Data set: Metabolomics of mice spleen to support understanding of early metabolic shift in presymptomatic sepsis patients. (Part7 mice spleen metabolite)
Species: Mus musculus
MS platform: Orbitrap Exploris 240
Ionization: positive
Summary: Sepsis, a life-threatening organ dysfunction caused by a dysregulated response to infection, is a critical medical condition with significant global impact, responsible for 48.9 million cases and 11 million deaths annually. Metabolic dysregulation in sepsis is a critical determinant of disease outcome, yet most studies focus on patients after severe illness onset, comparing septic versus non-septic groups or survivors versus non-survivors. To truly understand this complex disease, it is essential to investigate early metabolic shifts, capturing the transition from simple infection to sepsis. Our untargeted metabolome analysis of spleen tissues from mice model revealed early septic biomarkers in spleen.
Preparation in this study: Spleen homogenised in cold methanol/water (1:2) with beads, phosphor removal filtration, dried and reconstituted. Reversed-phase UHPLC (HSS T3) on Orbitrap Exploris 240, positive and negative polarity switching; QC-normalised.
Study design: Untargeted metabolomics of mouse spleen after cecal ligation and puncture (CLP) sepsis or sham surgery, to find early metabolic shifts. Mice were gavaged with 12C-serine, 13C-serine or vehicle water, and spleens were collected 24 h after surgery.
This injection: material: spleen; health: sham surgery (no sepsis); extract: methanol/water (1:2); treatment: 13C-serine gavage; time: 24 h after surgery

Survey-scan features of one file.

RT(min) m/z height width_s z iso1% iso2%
6.87 172.133 2.2e6 5 1 10 -
6.87 470.240 1.8e6 3 2 66 -
6.89 773.907 2.7e6 3 2 57 -
6.89 773.657 1.8e6 3 2 150 -
6.90 695.369 1.9e6 3 3 118 -
6.91 159.065 5.4e6 4 1 8 -
6.91 236.113 4.3e6 3 1 10 -
6.91 267.132 2.2e6 3 - - -
6.92 217.107 3.2e6 3 1 13 -
6.93 245.186 6.2e7 3 1 13 1
6.93 267.168 1.0e7 3 1 12 -
6.93 489.365 4.6e6 3 1 24 -
6.93 146.118 4.3e6 3 - - -
6.94 865.634 2.5e6 3 - - -
6.94 865.835 2.1e6 3 - - -
6.94 865.434 1.8e6 3 1 20 -
6.95 343.165 3.0e6 3 1 21 -
6.96 759.652 1.3e7 3 2 52 -
6.96 759.401 8.3e6 3 2 130 -
6.96 784.905 5.6e6 3 1 9 -
6.96 784.654 2.9e6 3 2 146 -
6.96 785.406 2.5e6 3 - - -
6.96 607.923 2.5e6 3 - - -
6.96 608.124 2.3e6 3 - - -
6.96 607.722 1.8e6 3 - - -
6.97 279.170 8.3e6 3 1 16 -
6.97 415.292 6.2e6 3 1 22 -
6.97 794.378 5.2e6 4 2 88 -
6.97 437.274 2.3e6 3 1 23 -
6.98 536.337 4.8e6 3 2 66 -
6.99 500.344 1.9e6 3 - - -
7.01 344.254 2.2e7 3 1 19 2
7.01 366.236 6.5e6 3 1 19 -
7.01 213.160 2.9e6 3 - - -
7.01 802.664 1.8e6 3 2 63 -
7.02 583.650 3.6e6 3 3 102 -
7.02 874.970 1.8e6 3 2 96 -
7.03 736.864 1.5e7 3 2 81 -
7.03 823.936 1.4e7 3 2 58 -
7.03 824.187 1.3e7 3 1 7 -
7.03 823.686 7.6e6 3 1 60 -
7.03 659.551 4.3e6 3 - - -
7.03 693.348 4.0e6 3 2 83 -
7.03 659.752 3.1e6 3 - - -
7.03 747.420 2.1e6 3 - - -
7.03 491.579 2.0e6 3 3 92 -
7.04 529.330 1.2e7 3 2 54 -
7.04 659.351 4.1e6 3 - - -
7.04 659.150 2.5e6 3 1 23 -
7.04 277.158 2.1e6 3 - - -
7.04 747.220 1.8e6 3 - - -
7.07 788.409 5.9e6 3 2 51 -
7.07 788.659 5.4e6 3 - - -
7.07 788.158 3.3e6 3 1 43 -
7.08 588.321 3.6e6 3 3 101 -
7.08 443.323 2.7e6 3 1 23 -
7.08 766.057 2.3e6 3 - - -
7.08 765.890 1.9e6 3 3 115 -
7.08 919.066 1.8e6 3 - - -
7.12 241.204 2.1e6 3 2 31 -
7.13 259.202 4.0e6 5 1 13 -
7.13 682.556 1.8e6 3 - - -
7.14 852.693 4.9e6 3 2 62 -
7.14 159.065 2.7e6 4 1 9 -
7.14 852.442 2.6e6 3 2 163 -
7.15 352.160 3.0e7 3 1 15 3
7.15 275.113 1.5e7 3 1 12 2
7.15 357.116 5.8e6 3 1 15 -
7.15 768.393 4.7e6 3 - - -
7.15 768.727 3.3e6 3 - - -
7.15 921.669 2.5e6 3 1 25 -
7.16 768.226 3.6e6 3 3 128 -
7.16 921.870 3.2e6 3 - - -
7.16 922.070 2.9e6 3 - - -
7.16 922.271 1.9e6 3 - - -
7.17 514.360 1.5e7 3 1 29 6
7.18 209.201 7.3e6 3 1 15 -
7.18 811.249 3.0e6 3 - - -
7.18 811.082 2.3e6 3 3 115 -
7.18 973.297 2.3e6 3 1 10 -
7.18 695.501 2.2e6 3 - - -
7.18 973.498 2.1e6 3 - - -
7.18 695.644 1.9e6 3 - - -
7.18 973.096 1.9e6 3 1 28 -
7.18 811.583 1.9e6 3 - - -
7.22 218.211 4.5e6 3 1 12 -
7.22 251.185 2.1e6 5 1 14 -
7.23 293.186 1.9e7 3 1 17 -
7.23 315.168 6.1e6 3 1 17 -
7.25 183.078 3.4e6 3 - - -
7.27 613.428 1.5e7 3 1 36 8
7.27 161.096 3.6e6 3 1 12 -
7.29 231.207 2.3e6 3 - - -
7.30 367.238 2.3e6 3 - - -
7.32 163.133 1.6e7 3 1 9 -
7.32 107.070 7.2e6 3 - - -
7.32 89.060 4.9e6 3 - - -
7.32 101.096 1.9e6 3 - - -
7.34 358.270 4.2e6 3 1 17 -
7.34 380.252 2.4e6 3 - - -
7.37 651.367 3.2e6 3 3 114 -
7.38 171.149 3.4e7 3 1 9 -
7.38 322.210 4.8e6 3 - - -
7.38 300.228 3.8e6 3 - - -
7.38 255.207 2.4e6 3 - - -
7.38 89.071 1.8e6 3 - - -
7.39 200.164 5.7e6 3 1 11 -
7.39 254.173 2.7e6 3 - - -
7.39 222.146 2.1e6 3 - - -
7.40 627.444 2.5e7 3 1 35 9
7.40 261.127 2.0e6 3 - - -
7.42 556.407 4.1e6 3 - - -
7.42 796.488 2.4e6 3 - - -
7.42 767.026 2.1e6 5 - - -
7.42 766.989 2.1e6 3 - - -
7.42 796.450 2.0e6 3 - - -
7.44 796.411 4.0e6 3 - - -
7.44 767.100 3.0e6 3 - - -
7.44 828.308 2.8e6 3 - - -
7.44 767.064 2.6e6 3 - - -
7.44 796.527 2.5e6 4 - - -
7.44 796.604 2.1e6 3 - - -
7.44 766.878 2.0e6 3 - - -
7.44 350.181 2.0e6 3 - - -
7.44 829.191 1.9e6 3 - - -
7.44 828.265 1.8e6 5 - - -
7.45 766.952 2.5e6 5 - - -
7.46 652.154 9.9e6 3 - - -
7.46 814.690 9.6e6 3 2 54 -
7.46 651.954 8.5e6 3 - - -
7.46 652.355 6.0e6 3 - - -
7.46 814.440 5.7e6 3 2 160 -
7.46 651.753 5.0e6 3 1 30 -
7.46 652.555 3.5e6 3 - - -
7.47 707.138 7.3e6 3 2 49 -
7.47 706.887 4.2e6 3 2 133 -
7.47 565.912 3.5e6 3 - - -
7.47 807.445 3.3e6 3 3 135 -
7.47 566.112 3.3e6 3 - - -
7.47 565.711 2.3e6 3 - - -
7.47 566.313 2.0e6 3 - - -
7.48 457.339 2.3e6 3 - - -
7.49 771.036 1.3e7 3 1 5 -
7.49 770.835 1.1e7 3 1 13 -
7.49 642.698 1.1e7 3 - - -
7.49 642.531 8.8e6 3 3 98 -
7.49 771.437 5.7e6 3 - - -
7.49 643.032 4.8e6 3 - - -
7.49 642.364 4.2e6 3 1 33 -
7.50 703.634 5.5e7 3 2 49 -
7.50 703.384 3.5e7 3 2 131 -
7.50 771.237 9.3e6 3 - - -
7.50 563.109 7.3e6 3 - - -
7.50 770.635 5.2e6 3 1 64 -
7.50 562.908 4.4e6 3 - - -
7.50 78.182 2.4e6 3 - - -
7.50 709.130 2.3e6 3 2 46 -
7.50 563.710 1.8e6 3 - - -
7.51 937.509 7.9e6 3 3 148 -
7.51 563.309 6.8e6 3 - - -
7.51 563.510 3.7e6 3 - - -
7.55 187.126 1.2e7 3 1 9 -
7.57 214.090 6.2e6 3 1 10 -
7.59 364.197 7.6e6 3 1 17 -
7.59 369.152 2.9e6 3 - - -
7.59 287.149 2.1e6 3 - - -
7.59 214.180 1.9e6 3 - - -
7.63 87.080 6.7e6 3 - - -
7.64 246.243 6.1e6 3 1 15 -
7.66 683.545 5.5e6 3 - - -
7.66 570.423 4.4e6 3 1 34 -
7.66 683.378 3.8e6 3 3 103 -
7.66 820.053 3.2e6 3 - - -
7.66 819.853 2.9e6 3 - - -
7.66 683.880 2.9e6 3 - - -
7.66 820.253 2.9e6 3 - - -
7.66 87.044 2.5e6 3 - - -
7.66 820.453 1.8e6 3 - - -
7.68 332.161 2.5e6 4 1 18 -
7.72 226.180 1.2e7 3 1 14 -
7.72 244.191 5.1e6 3 - - -
7.72 266.173 2.2e6 3 - - -
7.75 228.196 7.5e7 3 1 14 1
7.75 250.178 2.5e7 4 1 14 -
7.75 282.204 2.1e7 3 1 16 -
7.75 211.169 6.2e6 3 1 12 -
7.75 193.159 6.1e6 3 1 15 -
7.75 175.148 3.8e6 3 1 11 -
7.75 229.180 2.7e6 4 - - -
7.75 266.152 2.7e6 3 1 17 -
7.75 149.023 1.8e6 3 - - -
7.77 163.112 1.2e7 3 1 13 -
7.80 87.080 2.3e7 9 - - -
7.83 223.064 1.2e7 3 - - -
7.83 263.056 2.1e6 3 - - -
7.83 448.218 1.9e6 3 1 21 -
7.85 87.080 2.8e7 3 - - -
7.86 73.065 8.2e6 48 - - -
7.86 158.154 4.5e6 3 - - -
7.89 327.008 1.8e7 3 1 10 98
